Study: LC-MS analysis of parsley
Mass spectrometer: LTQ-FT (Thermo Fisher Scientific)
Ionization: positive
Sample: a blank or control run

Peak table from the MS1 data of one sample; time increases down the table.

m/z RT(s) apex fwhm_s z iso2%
690.6318 2581 4.6e3 13 - -
397.2305 2583 1.0e4 18 1 -
581.5876 2583 8.5e3 22 - -
526.1956 2583 7.6e3 18 - -
650.0077 2583 7.1e3 22 - -
613.8966 2583 5.4e3 20 - -
480.4413 2583 5.3e3 18 - -
552.5088 2583 4.2e3 18 - -
650.0212 2585 5.1e3 15 - -
613.8690 2587 5.0e3 25 - -
736.6384 2587 4.6e3 45 - -
581.5518 2587 4.4e3 29 - -
526.1844 2590 8.0e3 13 - -
581.5723 2590 7.9e3 13 - -
613.8796 2590 5.9e3 29 - -
480.4307 2590 5.4e3 13 - -
287.2214 2590 4.7e3 18 - -
581.5593 2592 6.0e3 16 - -
526.1699 2592 6.0e3 11 - -
1381.1540 2592 5.5e3 22 - -
581.5856 2598 6.3e3 43 - -
526.1989 2598 5.7e3 23 - -
318.1908 2610 6.8e3 50 1 -
649.9644 2612 5.6e3 21 - -
526.1626 2612 5.3e3 18 - -
581.5586 2614 6.4e3 14 - -
526.1742 2614 6.2e3 25 - -
613.8678 2614 4.7e3 14 - -
480.4214 2614 4.6e3 11 - -
581.5477 2617 6.0e3 16 - -
480.4126 2617 4.5e3 23 - -
249.2059 2624 9.0e3 84 - -
649.9986 2624 5.7e3 18 - -
287.2215 2635 5.2e3 96 - -
581.5641 2637 5.8e3 30 - -
649.9887 2642 5.6e3 32 - -
526.1861 2644 5.6e3 11 - -
199.9878 2644 4.8e3 21 - -
613.8813 2644 4.5e3 11 - -
696.4364 2646 6.0e3 14 1 -
